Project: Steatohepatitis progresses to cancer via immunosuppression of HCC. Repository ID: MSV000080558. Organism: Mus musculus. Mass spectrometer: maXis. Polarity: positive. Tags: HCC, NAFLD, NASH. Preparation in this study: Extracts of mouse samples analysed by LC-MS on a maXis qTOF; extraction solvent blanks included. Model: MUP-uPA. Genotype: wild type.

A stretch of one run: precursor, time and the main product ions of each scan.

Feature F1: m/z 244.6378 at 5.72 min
Product m/z = 233.1286, 242.1338, 224.1295, 206.1132, 197.1109, 215.1176, 232.1124, 206.0858, 234.1326, 218.0179, 200.8229, 214.1456, 234.0323, 140.9993, 213.0972, 184.0942, 233.0989, 200.1062, 209.0337, 170.0841, 81.0647, 173.1317
Relative intensity = 1000, 469, 281, 166, 135, 102, 85, 81, 76, 72, 70, 70, 70, 68, 68, 65, 63, 61, 59, 57, 54, 54

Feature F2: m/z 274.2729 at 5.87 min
Product m/z = 224.0486, 79.0576, 164.0604, 263.1159, 130.9940, 166.9714, 232.1265, 256.1405, 120.0153, 231.9880, 242.1286, 240.9751, 209.9844, 191.9713, 212.9571
Relative intensity = 1000, 889, 833, 833, 778, 778, 750, 750, 667, 667, 556, 500, 472, 444, 361

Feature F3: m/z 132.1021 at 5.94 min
Product m/z = 132.1038, 86.0983, 106.0276, 85.0847, 112.0265, 87.1022, 88.0044, 113.9620, 121.9690
Relative intensity = 1000, 846, 126, 110, 110, 102, 102, 98, 94

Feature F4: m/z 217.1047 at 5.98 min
Product m/z = 217.1040, 111.0781, 175.9134, 116.9994, 134.8860, 141.0223, 147.0015, 194.9809, 202.1416, 209.0416, 132.0490, 149.0060, 188.9955, 207.0250
Relative intensity = 1000, 178, 125, 120, 120, 120, 120, 116, 116, 87, 79, 79, 79, 79

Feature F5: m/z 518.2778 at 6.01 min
Product m/z = 495.2633, 449.2559, 431.2424, 395.2299, 432.2544, 413.2373, 467.2725, 496.2620, 393.2301, 477.2625, 498.4944, 450.2571, 302.9053, 452.8305, 500.2748, 275.2490, 356.1927, 465.2754, 493.2495, 490.5284, 504.5906, 368.0806
Relative intensity = 1000, 387, 283, 267, 250, 234, 207, 204, 155, 109, 104, 97, 95, 79, 79, 77, 74, 74, 74, 72, 67, 65

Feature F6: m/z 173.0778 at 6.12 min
Product m/z = 173.0780, 150.0148, 131.9296, 128.9856, 132.0018, 124.9566, 115.0402, 88.0760, 148.9644, 150.9719, 167.9497, 155.9731, 166.9532, 166.0916
Relative intensity = 1000, 183, 179, 138, 133, 128, 115, 106, 101, 101, 92, 78, 69, 55

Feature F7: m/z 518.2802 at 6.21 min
Product m/z = 495.2656, 431.2448, 413.2400, 449.2610, 467.2702, 496.2688, 395.2217, 477.2522, 432.2465, 513.2747, 468.2708, 396.2270, 414.2342, 450.2631, 380.1267, 495.0222, 507.5057, 479.0231, 283.9212, 442.7414, 497.2780, 211.1158
Relative intensity = 1000, 508, 411, 410, 345, 167, 137, 136, 106, 106, 92, 85, 79, 75, 59, 45, 45, 44, 43, 43, 43, 41

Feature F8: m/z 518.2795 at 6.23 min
Product m/z = 495.2651, 431.2480, 467.2679, 413.2362, 496.2631, 449.2542, 395.2265, 468.2763, 497.2711, 414.2374, 498.4866, 450.2622, 396.2318, 454.7576, 321.2192, 379.2757, 479.2313, 432.2429, 513.2728, 492.7829, 499.2865, 211.9864
Relative intensity = 1000, 750, 607, 418, 393, 373, 266, 187, 129, 127, 108, 77, 72, 66, 63, 61, 60, 57, 57, 55, 55, 54

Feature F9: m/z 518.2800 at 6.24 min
Product m/z = 495.2601, 431.2456, 467.2678, 449.2544, 413.2354, 496.2626, 395.2268, 477.2601, 432.2441, 396.2257, 414.2253, 498.4835, 507.4966, 248.9466, 262.8100, 395.4873, 484.8860, 213.0854, 451.2536, 453.2551, 348.0869, 489.0332
Relative intensity = 1000, 326, 318, 316, 293, 291, 189, 115, 107, 86, 84, 84, 78, 74, 72, 66, 66, 62, 62, 61, 59, 59

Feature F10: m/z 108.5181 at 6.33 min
Product m/z = 98.0070, 95.0126, 78.0009, 86.0055, 93.0192
Relative intensity = 1000, 692, 615, 289, 250

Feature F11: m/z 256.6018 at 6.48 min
Product m/z = 245.0971, 135.0792, 233.1290, 254.0966, 236.0924, 170.0782, 107.0866, 225.0220, 199.0717, 234.0322, 204.9697, 157.0690, 170.0492, 178.0516, 84.9611, 137.0432, 137.0935, 146.9430, 178.0937, 186.9655, 189.0846, 211.9432
Relative intensity = 1000, 750, 451, 345, 163, 155, 148, 140, 136, 136, 125, 121, 106, 106, 99, 99, 99, 99, 99, 99, 99, 99

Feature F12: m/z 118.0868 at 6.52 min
Product m/z = 118.0859, 98.9766
Relative intensity = 1000, 95

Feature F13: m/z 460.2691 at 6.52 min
Product m/z = 119.0875, 460.2699, 415.2054, 281.1339, 395.0788, 320.0209, 453.7048, 213.9451, 135.0774, 386.1761, 177.1608, 166.9971, 232.8628, 387.2618, 306.9146, 225.0661, 417.0617, 399.7600, 79.0547, 203.0288, 271.2431, 394.9106
Relative intensity = 1000, 456, 226, 203, 175, 161, 161, 157, 152, 147, 143, 134, 129, 124, 120, 115, 115, 111, 106, 106, 106, 106

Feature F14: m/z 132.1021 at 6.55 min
Product m/z = 86.0975, 132.1042, 112.0209, 105.0126, 122.0206
Relative intensity = 1000, 723, 181, 130, 105

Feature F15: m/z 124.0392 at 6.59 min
Product m/z = 124.0401, 113.9624
Relative intensity = 1000, 36

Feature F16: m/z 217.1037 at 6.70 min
Product m/z = 217.1039, 151.9413, 161.9398, 133.9298, 84.9629, 80.9478, 135.9261, 174.9699, 175.9342, 177.0036, 199.0902, 134.9256, 86.9750, 193.9973, 158.0137, 196.0225, 215.0673, 175.9546, 139.0188, 194.0712
Relative intensity = 1000, 243, 196, 187, 164, 145, 135, 122, 122, 122, 122, 98, 89, 89, 84, 84, 84, 79, 75, 51

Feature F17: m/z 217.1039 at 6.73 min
Product m/z = 217.1059, 133.9271, 174.9491, 151.9382, 157.0076, 116.0308, 202.1395, 192.9462, 200.2014, 169.9523, 194.9689
Relative intensity = 1000, 161, 115, 109, 103, 67, 67, 64, 58, 55, 33

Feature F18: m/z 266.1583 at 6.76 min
Product m/z = 255.1466, 264.1777, 168.0941, 246.1422, 260.1679, 93.0695, 204.1793, 171.1129, 180.0652, 241.0706, 175.1378, 107.0866, 123.1137, 126.9886, 219.0336, 231.0718, 234.1403, 256.2118, 264.0923, 180.2097, 190.0077, 213.0530
Relative intensity = 1000, 892, 662, 662, 523, 508, 508, 477, 477, 477, 431, 400, 400, 400, 385, 385, 354, 354, 354, 338, 308, 308

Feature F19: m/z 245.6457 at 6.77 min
Product m/z = 234.1385, 225.1315, 216.1242, 178.0977, 99.0809, 124.0867, 237.1450, 198.1229, 243.1411, 170.0770, 134.0474, 143.0550, 126.0488, 212.1269, 101.0594, 230.0121, 173.1307, 199.1470, 136.1122, 244.1371, 116.9718, 161.0722
Relative intensity = 1000, 531, 395, 230, 218, 218, 206, 189, 189, 169, 161, 161, 144, 132, 128, 128, 119, 119, 107, 103, 99, 99

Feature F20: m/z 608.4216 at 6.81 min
Product m/z = 608.4240, 357.2800, 413.2364, 449.2611, 431.2446, 358.2816, 450.2611, 432.2484, 395.2247, 467.2646, 447.2492, 161.1353, 403.2645, 195.1364, 261.1856, 412.2763, 599.4210, 429.2327, 411.2658, 402.2535, 403.7747, 448.2543
Relative intensity = 1000, 957, 367, 326, 318, 203, 134, 131, 124, 123, 85, 77, 70, 66, 62, 62, 62, 58, 56, 53, 50, 50

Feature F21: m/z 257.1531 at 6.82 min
Product m/z = 246.1459, 234.1385, 225.1306, 233.1329, 237.1422, 216.1289, 255.1477, 243.1416, 253.1163, 132.9627, 128.0489, 109.1006, 107.0860, 245.1223, 95.0852, 105.0662, 169.8492, 179.0851, 121.1046, 157.0702, 207.1499, 209.9841
Relative intensity = 1000, 820, 504, 320, 249, 235, 180, 178, 101, 97, 91, 88, 84, 84, 81, 81, 81, 81, 80, 72, 72, 71

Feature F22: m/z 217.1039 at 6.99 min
Product m/z = 217.1042, 193.0005, 190.1100, 169.9909, 135.9261, 94.8999, 158.0060, 194.1059, 213.0066, 159.0110, 179.9810, 194.9815, 132.9590
Relative intensity = 1000, 127, 124, 89, 86, 83, 83, 83, 67, 57, 57, 57, 38

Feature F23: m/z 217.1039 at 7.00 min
Product m/z = 217.1057, 174.9549, 185.9537, 151.9392, 133.9331, 172.9214, 177.0053, 185.0849, 178.8908, 170.9842, 190.9856, 194.9789, 192.9632, 136.9208
Relative intensity = 1000, 280, 216, 168, 151, 138, 125, 116, 112, 103, 95, 95, 69, 52

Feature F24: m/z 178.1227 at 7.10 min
Product m/z = 178.1200, 119.0499, 155.9292, 159.0110, 149.0162, 173.0273, 166.9823
Relative intensity = 1000, 416, 151, 116, 85, 81, 77

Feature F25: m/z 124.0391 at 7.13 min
Product m/z = 124.0408, 113.9660, 97.0776, 112.0192, 109.9440, 84.9640, 79.0205, 106.0313
Relative intensity = 1000, 279, 191, 164, 158, 153, 77, 60

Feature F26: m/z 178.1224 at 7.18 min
Product m/z = 178.1248, 119.0507, 131.0025, 120.0521, 159.9688, 155.9769, 139.9220, 152.9626
Relative intensity = 1000, 265, 139, 89, 79, 70, 66, 53

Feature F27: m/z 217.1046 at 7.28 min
Product m/z = 133.9278, 174.9534, 131.0044, 193.9745, 95.0851, 175.1114, 115.9617, 135.1123, 193.0064, 182.0037, 153.9585, 211.9223, 204.0853, 90.9766, 123.8934, 176.9765
Relative intensity = 1000, 632, 500, 441, 426, 426, 368, 353, 353, 338, 324, 279, 250, 235, 235, 221

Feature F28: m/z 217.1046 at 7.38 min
Product m/z = 217.1011, 193.1318, 174.9573, 151.9347, 182.1288, 98.9741, 194.9641, 133.9012, 177.9337, 210.9111, 198.9196, 135.9249, 176.9513, 192.9082, 153.9382, 114.9495, 177.0082, 133.9271, 191.9630, 106.9077, 194.1075
Relative intensity = 1000, 222, 167, 141, 124, 115, 111, 107, 103, 103, 98, 94, 90, 90, 81, 77, 77, 73, 73, 64, 60

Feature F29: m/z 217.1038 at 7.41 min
Product m/z = 217.1035, 151.9439, 202.1368, 130.9991, 133.9379, 174.9572, 192.9986, 190.9257, 188.1229, 201.9040, 195.0100, 211.0051, 135.9272, 192.9571, 177.0112, 200.0938
Relative intensity = 1000, 192, 174, 160, 149, 131, 103, 92, 89, 89, 85, 71, 64, 60, 57, 43

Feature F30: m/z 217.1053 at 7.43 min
Product m/z = 217.1062, 169.0157, 131.0110, 134.9603, 210.0200, 151.9334, 192.9827, 177.0153, 153.9350, 175.9571, 147.0916, 213.0823, 176.9453, 184.9502, 194.9569, 135.9293
Relative intensity = 1000, 155, 151, 151, 144, 95, 95, 91, 80, 80, 76, 76, 68, 68, 68, 53

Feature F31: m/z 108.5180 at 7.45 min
Product m/z = 96.0094, 87.0058, 105.0345, 97.0086, 88.0060
Relative intensity = 1000, 828, 828, 578, 516

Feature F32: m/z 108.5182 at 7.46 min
Product m/z = 96.0097, 97.0311, 105.0159
Relative intensity = 1000, 864, 614

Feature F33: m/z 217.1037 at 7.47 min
Product m/z = 217.1054, 174.9552, 151.9363, 174.9002, 210.8870, 134.9277, 204.0554, 138.0649, 133.9289, 194.0580, 118.9621, 183.0681, 167.0110, 177.0117, 114.9473, 161.0964, 92.9031, 192.9682, 198.8689, 149.0156, 194.9768
Relative intensity = 1000, 255, 245, 200, 168, 164, 150, 146, 136, 123, 114, 114, 109, 109, 100, 95, 86, 86, 82, 68, 68

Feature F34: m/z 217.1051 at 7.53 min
Product m/z = 217.1040, 195.0198, 202.1392, 192.9730, 151.9334, 80.9461, 175.9727, 135.9239, 193.9907, 176.9748, 117.0729, 188.1548, 176.9547, 84.0817, 133.9313, 153.9328, 167.0226, 117.9624, 156.8860, 210.9747, 158.0080, 131.9505
Relative intensity = 1000, 234, 210, 157, 153, 145, 125, 117, 113, 105, 97, 97, 89, 85, 85, 77, 77, 69, 69, 69, 60, 52

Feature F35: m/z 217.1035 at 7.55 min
Product m/z = 217.1021, 133.9319, 195.9712, 155.9052, 174.9529, 207.0819, 151.9369, 137.9152, 149.1331, 177.0090, 117.9582, 143.9547, 177.0950, 131.0023, 174.8993, 192.9990, 155.9722
Relative intensity = 1000, 303, 170, 147, 147, 147, 124, 119, 119, 115, 110, 110, 110, 106, 106, 87, 83

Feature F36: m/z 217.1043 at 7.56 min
Product m/z = 217.1054, 133.9329, 176.9577, 193.0083, 202.1470, 213.1499, 156.8873, 133.9607, 153.9670, 194.1247, 132.9692, 185.0745, 139.9991, 194.9785, 159.0130, 174.9063, 174.9520, 176.9850, 176.0273, 151.9407, 206.1239, 212.8589
Relative intensity = 1000, 269, 172, 161, 154, 125, 115, 111, 108, 108, 97, 97, 93, 93, 75, 75, 72, 72, 68, 61, 61, 61

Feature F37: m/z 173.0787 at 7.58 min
Product m/z = 173.0776, 131.9330, 132.9612, 150.0172, 74.9343, 151.9340, 133.9248, 155.9746, 131.0032, 130.0590, 149.9380, 141.9819, 151.9787, 157.9800, 127.0514
Relative intensity = 1000, 231, 191, 139, 135, 127, 116, 100, 96, 92, 88, 84, 80, 76, 48

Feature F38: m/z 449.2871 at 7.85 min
Product m/z = 449.2855, 284.9335, 213.1064, 182.1086, 175.0543, 242.9551, 145.1003, 424.8537, 351.0912, 386.2998, 398.0257, 425.0517, 408.0270, 185.1311, 229.0406, 357.1870, 413.2083, 209.1197, 211.1208, 368.1813, 119.0843, 305.6693
Relative intensity = 1000, 106, 101, 95, 92, 92, 86, 86, 80, 80, 80, 80, 78, 75, 75, 75, 75, 72, 72, 72, 69, 69

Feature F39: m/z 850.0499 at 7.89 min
Product m/z = 807.9976, 809.0165, 507.5922, 683.2591, 710.6923, 809.5791, 179.1153, 520.9856, 562.2271, 751.8994, 175.1348, 501.3041, 846.8484, 183.1329, 489.8158, 616.8943, 626.1122, 173.1294, 257.9524, 542.5764, 313.1928, 675.9795
Relative intensity = 1000, 191, 132, 117, 117, 117, 105, 105, 105, 105, 98, 98, 98, 95, 95, 95, 95, 92, 92, 92, 89, 89

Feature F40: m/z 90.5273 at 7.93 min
Product m/z = 87.0056, 88.0049, 88.0225, 77.9988, 79.0197, 78.9995
Relative intensity = 1000, 596, 380, 174, 160, 136

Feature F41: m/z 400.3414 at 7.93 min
Product m/z = 400.3433, 299.1631, 85.0277, 199.0727, 341.2643, 184.0755, 384.9260, 324.9343, 161.9731, 243.1020, 257.0480, 347.6718, 356.8389, 143.0183, 390.7496, 398.3318, 200.0724, 264.2677, 232.9890, 359.2378, 243.9042, 115.9661
Relative intensity = 1000, 436, 263, 215, 162, 160, 101, 93, 88, 88, 88, 88, 88, 85, 82, 82, 77, 77, 74, 72, 69, 66

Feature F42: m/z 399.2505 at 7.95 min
Product m/z = 85.0302, 199.0726, 308.9646, 299.1610, 377.3481, 101.0979, 274.1278, 397.3219, 242.8925, 273.0209, 357.7516, 204.8525, 379.2532, 389.7560, 260.8970, 118.0884, 149.0143, 322.8586, 86.0341, 216.9511, 370.1374, 83.0861
Relative intensity = 1000, 909, 764, 728, 709, 637, 637, 618, 582, 582, 564, 546, 546, 546, 527, 491, 491, 491, 473, 473, 455, 436

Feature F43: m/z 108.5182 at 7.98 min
Product m/z = 98.5135, 87.0045, 96.0090, 108.5169, 97.5146, 86.5099, 100.5130, 106.5310
Relative intensity = 1000, 188, 170, 91, 88, 82, 66, 55

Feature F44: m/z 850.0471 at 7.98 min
Product m/z = 807.9901, 809.0081, 850.0497, 613.8727, 808.0730, 224.1080, 680.6085, 716.2178, 563.9816, 723.2350, 120.0524, 454.1995, 666.4697, 259.2032, 848.0732, 584.6858, 604.5416, 284.2040, 632.7200, 439.9030, 662.0435, 372.7954
Relative intensity = 1000, 483, 469, 208, 198, 193, 184, 179, 174, 174, 169, 169, 169, 164, 159, 155, 155, 150, 150, 145, 145, 140

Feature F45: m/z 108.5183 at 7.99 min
Product m/z = 87.0071, 96.0097, 98.0164, 95.0193, 97.9528, 86.0056
Relative intensity = 1000, 371, 161, 133, 126, 112

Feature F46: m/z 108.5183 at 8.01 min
Product m/z = 78.0017, 87.0083, 96.0086, 86.0075, 100.0112
Relative intensity = 1000, 985, 851, 537, 463

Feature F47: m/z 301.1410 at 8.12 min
Product m/z = 301.1439, 277.1593, 112.0276, 285.6974, 258.9105, 228.9879, 259.9056, 254.1469, 259.1473, 294.9557, 222.1344, 153.9310, 234.9320, 299.2006, 116.9827, 191.1036, 218.1365, 117.0242, 95.0859, 158.9973, 299.1564, 117.9561
Relative intensity = 1000, 168, 137, 118, 115, 113, 102, 91, 91, 88, 85, 82, 82, 82, 80, 80, 80, 74, 71, 71, 71, 66

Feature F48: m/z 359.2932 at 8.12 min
Product m/z = 341.2767, 109.1005, 189.1615, 123.1159, 210.1721, 249.1855, 323.2762, 195.1335, 341.7309, 163.1482, 193.1310, 169.1208, 217.1840, 255.9276, 151.1098, 233.9091, 283.2684, 101.0612, 107.0863, 149.1321, 205.1879, 263.1962
Relative intensity = 1000, 784, 743, 703, 676, 676, 608, 595, 541, 513, 513, 473, 473, 459, 405, 405, 405, 392, 392, 392, 392, 392

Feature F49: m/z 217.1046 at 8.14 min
Product m/z = 217.1056, 97.9927, 156.8906, 131.0879, 133.9255, 134.8928, 153.9402, 156.0864, 199.9112, 175.9095, 187.9847, 151.9337, 210.9193, 144.0239, 174.9555, 150.9687, 192.8618, 194.9845, 177.0963
Relative intensity = 1000, 256, 206, 172, 99, 99, 99, 99, 99, 95, 92, 84, 84, 80, 80, 76, 76, 65, 46

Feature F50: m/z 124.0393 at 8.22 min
Product m/z = 124.0407, 90.9481, 78.0343, 114.9649, 115.9643, 113.9666
Relative intensity = 1000, 137, 114, 85, 78, 65

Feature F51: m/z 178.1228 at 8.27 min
Product m/z = 178.1243, 84.9612, 147.0013, 155.0314, 136.9447, 167.0332, 171.9458, 112.9078, 137.0688, 114.9448, 112.9878, 125.9606, 155.9379, 98.9774
Relative intensity = 1000, 92, 86, 83, 78, 78, 72, 67, 61, 50, 47, 44, 44, 31

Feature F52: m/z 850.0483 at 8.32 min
Product m/z = 807.9931, 675.9805, 809.0090, 684.4380, 850.0466, 812.7426, 256.9676, 246.3082, 808.9657, 698.9104, 619.8116, 733.8580, 563.9817, 800.0568, 817.6703, 310.0162, 672.0311, 182.0247, 544.7397, 301.0296, 414.2875, 429.3062
Relative intensity = 1000, 265, 216, 144, 140, 136, 133, 125, 125, 121, 117, 117, 114, 114, 114, 106, 106, 102, 102, 95, 95, 95

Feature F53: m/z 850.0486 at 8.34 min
Product m/z = 807.9963, 809.0096, 850.0376, 254.1365, 622.0352, 778.3628, 847.0987, 784.5123, 105.0651, 192.9578, 774.8453, 234.9200, 805.3661, 297.0445, 368.9772, 471.9545, 832.8685, 126.0324, 364.2182, 372.3448, 134.0173, 484.9329
Relative intensity = 1000, 296, 127, 123, 111, 111, 111, 108, 102, 99, 99, 93, 93, 86, 86, 83, 83, 80, 80, 80, 77, 77

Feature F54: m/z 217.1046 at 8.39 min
Product m/z = 217.1033, 174.9565, 133.9305, 151.9396, 192.9680, 176.9533, 177.0073, 202.1415, 135.9272, 153.9404, 195.0194, 121.0350, 112.0249, 156.8927, 194.0999, 193.9983, 209.9842, 209.1585, 174.9823, 191.9727, 194.9743, 171.0723
Relative intensity = 1000, 171, 166, 113, 96, 87, 82, 79, 76, 71, 64, 58, 49, 49, 46, 45, 44, 43, 42, 41, 41, 39

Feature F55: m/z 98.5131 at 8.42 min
Product m/z = 87.0041, 96.0122, 97.0108, 88.0074, 90.9490
Relative intensity = 1000, 492, 492, 475, 344

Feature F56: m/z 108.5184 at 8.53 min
Product m/z = 87.0066, 96.0083, 88.0069, 87.0480, 86.9358, 77.9996
Relative intensity = 1000, 584, 446, 308, 277, 261

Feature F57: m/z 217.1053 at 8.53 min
Product m/z = 217.1054, 174.9595, 176.9502, 192.9743, 135.9254, 196.1088, 186.9920, 158.0302, 194.9879, 191.9824, 174.9032, 133.9288, 151.9341
Relative intensity = 1000, 179, 167, 167, 163, 127, 115, 99, 95, 91, 83, 75, 71

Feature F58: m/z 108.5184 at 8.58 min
Product m/z = 87.0056, 97.9516, 77.0057, 96.0141, 99.9486, 97.8639
Relative intensity = 1000, 188, 152, 132, 122, 61

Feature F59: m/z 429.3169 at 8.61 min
Product m/z = 382.2578, 295.0780, 383.2809, 333.2655, 350.8416, 159.0071, 337.3248, 228.9613, 316.1599, 174.9923, 288.0971, 224.1005, 427.2826, 256.9951, 251.0793, 266.7902, 374.4106, 409.0842, 411.0518, 427.3258, 349.3743, 369.2216
Relative intensity = 1000, 897, 871, 846, 794, 769, 769, 692, 692, 641, 641, 615, 615, 589, 538, 538, 538, 538, 538, 538, 513, 513

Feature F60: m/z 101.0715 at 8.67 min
Product m/z = 101.0730, 97.0293, 79.9881, 89.0147, 90.0033, 91.0078
Relative intensity = 1000, 322, 164, 164, 164, 164

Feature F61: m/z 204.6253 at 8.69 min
Product m/z = 193.1165, 149.0131, 131.0049, 167.0214, 184.1135, 83.0900, 144.9886, 137.1379, 123.1174, 111.1141, 195.1100, 98.9775, 145.9328, 176.9535, 136.1158, 135.1162, 139.1090, 177.1444, 158.9666, 176.0215, 100.9840, 97.1030
Relative intensity = 1000, 629, 532, 241, 188, 117, 90, 78, 73, 71, 71, 68, 68, 63, 59, 56, 54, 54, 49, 49, 46, 41

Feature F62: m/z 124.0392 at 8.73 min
Product m/z = 124.0408, 115.9605, 113.9649, 109.9452, 117.9571
Relative intensity = 1000, 193, 144, 74, 52

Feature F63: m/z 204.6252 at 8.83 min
Product m/z = 193.1176, 131.0013, 184.1119, 149.0142, 123.1217, 158.9735, 137.1315, 190.0582, 83.0887, 149.1322, 203.1230, 164.1131, 99.0842, 112.9915, 81.0716, 125.9556, 160.9617, 167.9730, 135.1217, 95.0866, 195.2245, 98.9754
Relative intensity = 1000, 378, 262, 251, 67, 67, 64, 64, 62, 60, 58, 56, 54, 54, 52, 41, 41, 41, 39, 36, 34, 32
